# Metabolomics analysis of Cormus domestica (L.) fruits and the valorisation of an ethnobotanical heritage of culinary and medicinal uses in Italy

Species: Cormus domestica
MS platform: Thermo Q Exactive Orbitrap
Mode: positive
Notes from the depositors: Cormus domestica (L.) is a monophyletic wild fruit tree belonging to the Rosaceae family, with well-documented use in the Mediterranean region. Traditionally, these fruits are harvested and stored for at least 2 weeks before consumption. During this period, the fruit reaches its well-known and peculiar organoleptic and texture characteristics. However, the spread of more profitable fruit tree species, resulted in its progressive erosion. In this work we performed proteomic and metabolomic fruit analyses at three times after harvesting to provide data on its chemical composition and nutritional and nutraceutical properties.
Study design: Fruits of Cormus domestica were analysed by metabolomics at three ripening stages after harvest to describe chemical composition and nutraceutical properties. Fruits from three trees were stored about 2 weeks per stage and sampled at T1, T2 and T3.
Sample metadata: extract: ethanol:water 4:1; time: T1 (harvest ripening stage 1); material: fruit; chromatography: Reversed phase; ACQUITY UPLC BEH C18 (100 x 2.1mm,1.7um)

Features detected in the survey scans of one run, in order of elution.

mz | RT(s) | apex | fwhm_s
352.3568 | 690 | 2.6e6 | 2
385.3671 | 690 | 1.9e6 | 2
374.3387 | 690 | 1.7e6 | 2
367.3566 | 690 | 1.1e6 | 2
541.1199 | 691 | 1.1e6 | 2
536.1647 | 691 | 1.9e6 | 2
437.3231 | 692 | 2.7e6 | 2
149.0229 | 692 | 1.9e6 | 11
133.0645 | 692 | 1.7e6 | 2
469.3284 | 692 | 3.7e6 | 2
447.3440 | 692 | 3.1e6 | 5
393.3719 | 692 | 1.2e6 | 2
411.3826 | 693 | 2.0e6 | 2
141.9583 | 694 | 1.1e6 | 7
394.3462 | 694 | 3.7e6 | 2
427.3777 | 694 | 3.6e6 | 2
362.3388 | 694 | 1.4e6 | 2
472.4354 | 694 | 1.0e6 | 2
597.4117 | 695 | 6.4e6 | 2
895.7351 | 695 | 1.1e6 | 2
915.7399 | 696 | 5.2e6 | 2
485.3384 | 696 | 3.1e6 | 2
537.3531 | 696 | 1.6e6 | 2
531.3348 | 696 | 1.3e6 | 2
859.6408 | 696 | 1.2e6 | 3
492.4405 | 696 | 2.8e6 | 2
388.3542 | 696 | 1.2e6 | 3
441.3331 | 696 | 1.5e6 | 3
368.3881 | 697 | 1.7e6 | 2
390.3701 | 697 | 1.2e6 | 2
437.3593 | 698 | 1.1e6 | 2
141.9582 | 698 | 1.1e6 | 2
149.0229 | 699 | 1.5e6 | 5
491.3488 | 699 | 1.3e6 | 2
961.5842 | 700 | 1.5e6 | 2
376.7523 | 701 | 1.6e6 | 5
714.5506 | 701 | 1.2e6 | 2
463.4478 | 702 | 3.1e6 | 2
585.4117 | 702 | 1.6e6 | 3
592.4902 | 702 | 1.3e6 | 2
736.5324 | 703 | 1.0e7 | 2
469.3282 | 703 | 1.6e6 | 2
162.9914 | 704 | 1.2e6 | 16
610.1835 | 705 | 6.5e6 | 2
615.1387 | 705 | 1.4e6 | 2
654.2095 | 705 | 1.1e6 | 1
149.0229 | 706 | 1.7e6 | 5
983.7142 | 706 | 1.8e6 | 3
615.4013 | 707 | 2.0e6 | 3
659.5212 | 707 | 1.5e6 | 3
780.5527 | 707 | 1.0e6 | 2
631.5738 | 707 | 1.4e6 | 2
667.4148 | 708 | 2.1e6 | 3
397.3823 | 708 | 1.3e6 | 3
491.3725 | 708 | 1.0e6 | 2
435.3802 | 709 | 1.7e6 | 2
141.9583 | 709 | 1.1e6 | 6
490.2862 | 710 | 2.3e6 | 2
617.5130 | 710 | 1.3e6 | 2
799.5319 | 710 | 1.5e6 | 2
461.3958 | 710 | 1.4e6 | 5
657.5054 | 712 | 1.7e6 | 3
861.6564 | 712 | 2.9e6 | 8
677.5681 | 712 | 2.8e6 | 3
141.9583 | 713 | 1.1e6 | 4
862.6599 | 713 | 1.6e6 | 8
738.5479 | 713 | 1.5e6 | 2
601.4431 | 714 | 1.1e6 | 2
703.5837 | 714 | 2.2e6 | 3
141.9583 | 715 | 1.0e6 | 2
566.8879 | 715 | 1.1e6 | 41
684.2022 | 717 | 3.1e6 | 2
689.1577 | 717 | 1.1e6 | 2
410.7614 | 718 | 6.6e6 | 2
402.7725 | 718 | 1.1e6 | 3
872.5375 | 718 | 5.5e6 | 2
762.5036 | 719 | 9.1e6 | 3
389.7378 | 719 | 6.4e6 | 2
381.7492 | 719 | 1.2e6 | 2
784.4854 | 719 | 2.0e6 | 3
162.9914 | 720 | 1.0e6 | 3
620.4878 | 721 | 3.2e6 | 2
478.2863 | 721 | 2.5e6 | 3
959.6569 | 721 | 1.2e6 | 3
592.4564 | 722 | 9.3e6 | 2
637.3679 | 722 | 6.0e6 | 3
585.3545 | 722 | 5.0e6 | 3
313.2733 | 722 | 2.1e6 | 2
305.1382 | 722 | 2.0e6 | 2
225.0390 | 722 | 1.8e6 | 2
337.2731 | 722 | 1.8e6 | 2
337.1641 | 722 | 1.5e6 | 2
193.0128 | 722 | 1.5e6 | 2
631.3505 | 722 | 1.5e6 | 3
705.3553 | 722 | 1.3e6 | 3
341.2157 | 722 | 1.1e6 | 2
617.5131 | 722 | 1.1e6 | 3
1043.7869 | 723 | 1.2e6 | 2
409.2597 | 723 | 1.1e6 | 3
475.4138 | 723 | 1.2e6 | 2
708.5108 | 723 | 6.2e6 | 3
736.5419 | 723 | 5.5e6 | 3
492.4405 | 723 | 2.3e6 | 2
680.4795 | 723 | 1.6e6 | 2
383.2296 | 723 | 1.4e6 | 2
513.3699 | 724 | 2.3e6 | 3
701.4086 | 724 | 2.2e6 | 3
965.6156 | 724 | 2.2e6 | 2
692.4793 | 724 | 1.2e6 | 2
750.5572 | 724 | 1.0e6 | 3
304.2995 | 724 | 3.1e6 | 1
242.2838 | 724 | 2.1e6 | 114
177.9804 | 726 | 2.8e6 | 86
498.9006 | 726 | 1.7e6 | 12
605.5108 | 726 | 9.9e5 | 3
763.5834 | 727 | 2.5e6 | 2
149.0229 | 727 | 1.7e6 | 6
423.4554 | 728 | 1.6e6 | 3
162.9914 | 728 | 1.3e6 | 44
560.8709 | 728 | 1.1e6 | 12
659.5211 | 728 | 1.0e6 | 3
637.4794 | 730 | 2.1e6 | 2
149.0229 | 730 | 1.1e6 | 2
398.7614 | 731 | 7.0e6 | 3
916.5250 | 731 | 1.3e6 | 3
848.5376 | 731 | 6.5e6 | 3
390.7726 | 731 | 1.3e6 | 3
377.7379 | 732 | 7.2e6 | 3
760.4854 | 732 | 2.7e6 | 3
759.2215 | 732 | 1.5e6 | 2
758.2209 | 733 | 1.8e6 | 3
784.5840 | 733 | 4.8e6 | 2
806.5660 | 733 | 3.9e6 | 3
874.5530 | 733 | 1.6e6 | 2
411.7692 | 733 | 1.9e6 | 2
742.5373 | 734 | 1.5e6 | 3
764.5192 | 734 | 1.3e6 | 2
390.7456 | 734 | 9.9e5 | 2
149.0229 | 735 | 1.4e6 | 4
777.5475 | 736 | 1.7e6 | 3
941.6155 | 737 | 5.6e6 | 3
149.0229 | 737 | 1.5e6 | 2
803.5645 | 739 | 1.2e6 | 2
302.1440 | 740 | 2.2e6 | 128
181.0830 | 740 | 1.0e6 | 131
177.9804 | 742 | 3.1e6 | 21
967.6311 | 742 | 2.5e6 | 3
149.0068 | 743 | 1.1e6 | 27
362.9258 | 745 | 4.2e6 | 48
633.5420 | 745 | 3.7e6 | 3
566.8879 | 745 | 1.3e6 | 45
969.7344 | 745 | 1.1e6 | 5
634.5415 | 745 | 3.7e6 | 3
655.4689 | 745 | 5.3e6 | 3
613.4795 | 745 | 4.1e6 | 3
617.5131 | 745 | 1.7e6 | 2
707.4829 | 745 | 1.2e6 | 2
71.0540 | 745 | 1.2e6 | 2
328.2337 | 745 | 1.1e6 | 3
71.0528 | 745 | 1.0e6 | 3
941.7035 | 746 | 2.7e6 | 6
272.9440 | 746 | 1.2e6 | 118
659.5575 | 747 | 2.5e6 | 3
297.1959 | 747 | 1.3e6 | 123
463.4478 | 747 | 1.0e6 | 4
760.5840 | 750 | 5.3e6 | 3
782.5659 | 750 | 3.0e6 | 3
718.5372 | 750 | 1.4e6 | 3
832.2394 | 750 | 1.5e6 | 2
837.1947 | 750 | 1.1e6 | 2
786.5995 | 751 | 3.7e6 | 2
397.3823 | 751 | 1.6e6 | 3
808.5813 | 751 | 1.8e6 | 2
838.6363 | 751 | 3.9e6 | 4
116.1432 | 752 | 3.6e6 | 139
553.4582 | 752 | 1.5e6 | 4
491.4426 | 755 | 1.6e6 | 3
786.5998 | 755 | 2.1e6 | 3
808.5816 | 755 | 2.1e6 | 3
412.7769 | 755 | 1.0e6 | 3
766.5345 | 755 | 1.1e6 | 3
744.5528 | 756 | 1.2e6 | 3
461.4322 | 756 | 9.9e5 | 3
217.1042 | 758 | 2.0e6 | 145
294.9386 | 758 | 4.2e6 | 47
356.9088 | 758 | 2.9e6 | 49
103.1309 | 759 | 1.4e6 | 138
261.1305 | 759 | 1.2e6 | 130
498.9005 | 760 | 2.0e6 | 46
204.9567 | 760 | 1.5e6 | 114
173.0781 | 760 | 2.5e6 | 61
569.4322 | 761 | 9.9e6 | 3
430.9131 | 761 | 3.2e6 | 46
560.5029 | 761 | 2.1e6 | 3
492.8835 | 761 | 1.6e6 | 48
107.0489 | 761 | 1.3e6 | 3
448.8626 | 761 | 1.2e6 | 49
220.9342 | 761 | 9.1e6 | 106
288.9216 | 761 | 7.7e6 | 51
548.5029 | 761 | 6.0e6 | 3
576.5341 | 761 | 3.5e6 | 3
424.8961 | 761 | 2.6e6 | 48
197.0781 | 761 | 1.1e6 | 128
475.4138 | 761 | 1.6e6 | 3
168.9955 | 761 | 1.5e6 | 64
216.9223 | 761 | 1.4e6 | 47
295.1876 | 762 | 1.1e6 | 57
560.8709 | 763 | 1.2e6 | 48
593.5128 | 763 | 1.0e6 | 3
313.2732 | 763 | 2.3e6 | 3
631.4689 | 763 | 6.6e6 | 3
610.5397 | 763 | 4.2e6 | 3
683.4824 | 763 | 1.6e6 | 3
337.2730 | 763 | 1.4e6 | 3
575.5023 | 763 | 1.0e6 | 3
316.2337 | 764 | 1.2e6 | 3
852.6521 | 764 | 2.7e6 | 3
657.4844 | 766 | 3.2e6 | 3
636.5554 | 766 | 1.3e6 | 3
227.9544 | 766 | 1.1e6 | 57
177.9804 | 767 | 3.3e6 | 16
162.9914 | 768 | 1.2e6 | 5
141.9583 | 768 | 1.3e6 | 6
676.5841 | 769 | 5.1e6 | 3
211.0936 | 771 | 1.0e6 | 129
236.0712 | 772 | 2.1e6 | 129
241.1405 | 772 | 1.2e6 | 129
185.1145 | 772 | 5.2e6 | 116
213.1457 | 772 | 1.7e6 | 127
237.1093 | 772 | 1.2e6 | 127
225.1093 | 772 | 1.7e6 | 155
253.1406 | 772 | 1.6e6 | 127
200.1334 | 772 | 1.2e6 | 50
201.1093 | 773 | 2.8e6 | 106
141.0883 | 773 | 1.2e6 | 99
162.9914 | 773 | 1.2e6 | 5
80.9477 | 774 | 1.0e6 | 116
239.1249 | 775 | 1.5e6 | 129
171.0988 | 776 | 3.4e6 | 114
281.0480 | 776 | 3.2e6 | 125
129.0300 | 776 | 2.0e6 | 92
255.1562 | 776 | 1.6e6 | 129
380.8753 | 776 | 1.3e6 | 50
239.1613 | 776 | 1.6e6 | 128
129.0520 | 777 | 5.5e6 | 141
157.0832 | 777 | 4.9e6 | 125
149.0229 | 777 | 1.6e6 | 5
505.4584 | 777 | 1.4e6 | 3
75.0996 | 777 | 1.4e6 | 119
149.0059 | 778 | 1.1e6 | 15
120.1017 | 778 | 1.0e6 | 55
102.0089 | 779 | 1.4e6 | 65
162.9913 | 779 | 1.6e6 | 5
418.8791 | 779 | 1.2e6 | 34
151.0812 | 779 | 1.2e6 | 57
184.9730 | 780 | 4.3e6 | 105
137.0656 | 780 | 3.0e6 | 87
149.0063 | 780 | 1.6e6 | 5
105.0395 | 780 | 4.8e6 | 66
473.4322 | 780 | 1.2e6 | 3
144.0323 | 780 | 1.1e6 | 71
866.6677 | 780 | 5.9e6 | 3
152.9468 | 780 | 5.4e6 | 62
441.8200 | 780 | 2.6e6 | 4
119.0551 | 780 | 2.3e6 | 57
246.8976 | 780 | 1.9e6 | 56
350.8919 | 780 | 1.6e6 | 10
591.4950 | 781 | 9.8e6 | 3
282.9046 | 781 | 2.0e6 | 9
607.4691 | 781 | 1.5e6 | 3
161.0292 | 781 | 3.2e6 | 78
151.0448 | 781 | 5.1e6 | 89
134.0377 | 781 | 3.1e6 | 66
167.0581 | 781 | 2.9e6 | 78
162.9912 | 781 | 2.9e6 | 2
278.9697 | 781 | 1.7e6 | 7
145.9541 | 781 | 1.5e6 | 17
142.0347 | 781 | 6.1e6 | 94
130.9874 | 781 | 4.4e6 | 18
119.0187 | 781 | 3.5e6 | 67
131.9611 | 782 | 3.9e6 | 49
246.9434 | 782 | 3.9e6 | 8
214.9171 | 782 | 1.5e6 | 6
374.8583 | 782 | 1.3e6 | 9
162.9912 | 782 | 3.4e6 | 1
312.8880 | 783 | 3.7e6 | 57
118.9817 | 783 | 1.8e6 | 11
244.9007 | 783 | 3.4e6 | 56
310.8669 | 783 | 1.1e6 | 9
116.1068 | 783 | 3.1e6 | 12
306.8711 | 783 | 2.7e6 | 10
304.2996 | 783 | 1.9e6 | 4
265.0227 | 783 | 1.5e6 | 15
131.0013 | 783 | 1.3e6 | 13
117.9819 | 783 | 1.2e6 | 28
577.5180 | 783 | 1.2e6 | 3
248.8963 | 783 | 1.2e6 | 56
409.2708 | 783 | 1.0e6 | 15
121.0170 | 784 | 7.3e6 | 16
88.9908 | 784 | 5.6e6 | 15
162.9914 | 784 | 2.8e6 | 6
634.4877 | 784 | 1.8e6 | 3
308.8681 | 784 | 1.7e6 | 8
235.0848 | 784 | 1.4e6 | 12
174.9671 | 784 | 1.1e6 | 3
153.0047 | 784 | 8.0e6 | 15
176.0225 | 784 | 1.4e6 | 11
279.9103 | 784 | 1.2e6 | 8
305.9345 | 784 | 1.2e6 | 7
210.9363 | 784 | 1.1e6 | 10
88.9523 | 784 | 1.0e6 | 14
163.9873 | 784 | 9.1e6 | 72
168.9799 | 784 | 7.8e6 | 14
70.9802 | 784 | 6.1e6 | 14
306.9318 | 784 | 3.8e6 | 8
240.8804 | 784 | 2.3e6 | 8
132.9825 | 784 | 2.2e6 | 14
242.8794 | 784 | 1.3e6 | 8
178.9103 | 784 | 1.3e6 | 11
286.9586 | 784 | 1.2e6 | 8
159.9900 | 784 | 1.1e6 | 12
190.0383 | 784 | 1.1e6 | 14
129.9795 | 785 | 8.0e6 | 14
274.9057 | 785 | 7.0e6 | 8
102.9700 | 785 | 5.2e6 | 17
238.8835 | 785 | 4.2e6 | 8
174.9828 | 785 | 2.4e6 | 5
186.9940 | 785 | 2.1e6 | 9
203.0586 | 785 | 1.7e6 | 8
191.0224 | 785 | 1.5e6 | 14
256.8943 | 785 | 1.4e6 | 7
100.9581 | 785 | 3.9e6 | 9
151.0161 | 785 | 2.5e6 | 15
107.9596 | 785 | 1.9e6 | 11
163.0273 | 785 | 1.7e6 | 13
424.8341 | 785 | 1.3e6 | 5
392.8101 | 785 | 1.0e6 | 6
143.9501 | 785 | 9.8e6 | 10
130.9874 | 785 | 6.6e6 | 12
304.9331 | 785 | 5.8e6 | 8
296.8733 | 785 | 5.0e6 | 6
298.8715 | 785 | 3.9e6 | 6
168.9471 | 785 | 3.1e6 | 10
141.9556 | 785 | 2.7e6 | 10
143.9965 | 785 | 2.2e6 | 12
209.0002 | 785 | 2.1e6 | 8
170.9440 | 785 | 2.0e6 | 9
167.9630 | 785 | 1.9e6 | 11
337.8997 | 785 | 1.8e6 | 6
123.9825 | 785 | 1.8e6 | 15
316.8836 | 785 | 1.7e6 | 56
127.9638 | 785 | 1.5e6 | 12
335.9034 | 785 | 1.5e6 | 6
174.9690 | 785 | 1.4e6 | 5
179.9778 | 785 | 1.4e6 | 11
339.8982 | 785 | 1.3e6 | 8
426.8309 | 785 | 1.3e6 | 5
290.9176 | 785 | 1.2e6 | 6
200.9732 | 786 | 8.0e6 | 11
96.9624 | 786 | 6.8e6 | 11
205.0046 | 786 | 5.4e6 | 8
121.9870 | 786 | 5.0e6 | 14
98.9593 | 786 | 5.0e6 | 11
202.9701 | 786 | 4.9e6 | 10
131.9749 | 786 | 3.4e6 | 14
207.0014 | 786 | 3.1e6 | 10
128.9886 | 786 | 2.8e6 | 10
199.0107 | 786 | 2.3e6 | 14
208.9395 | 786 | 1.8e6 | 12
153.0427 | 786 | 1.5e6 | 56
110.9227 | 786 | 1.4e6 | 9
174.9676 | 786 | 1.4e6 | 8
364.8606 | 786 | 1.2e6 | 6
428.8292 | 786 | 1.1e6 | 5
152.0063 | 786 | 1.0e6 | 5
201.0061 | 786 | 1.0e6 | 15
332.8950 | 786 | 6.4e6 | 7
184.9852 | 786 | 3.0e6 | 12
108.9258 | 786 | 2.4e6 | 10
450.3569 | 786 | 2.2e6 | 34
190.9893 | 786 | 1.6e6 | 8
110.9781 | 786 | 1.4e6 | 10
95.9543 | 786 | 1.1e6 | 8
160.9596 | 786 | 6.8e6 | 10
143.9587 | 786 | 5.1e6 | 14
294.8765 | 786 | 4.5e6 | 6
607.4690 | 786 | 4.2e6 | 3
105.9628 | 786 | 3.2e6 | 10
314.8848 | 786 | 2.5e6 | 57
586.5397 | 786 | 2.4e6 | 3
300.8688 | 786 | 1.8e6 | 5
136.9538 | 786 | 1.7e6 | 12
146.9484 | 786 | 1.6e6 | 8
190.9791 | 786 | 1.5e6 | 9
188.9908 | 786 | 1.0e6 | 10
109.9585 | 787 | 1.3e6 | 8
169.9601 | 787 | 1.0e6 | 10
153.9482 | 787 | 9.5e6 | 11
322.9043 | 787 | 1.6e6 | 9
288.9892 | 787 | 1.1e6 | 11
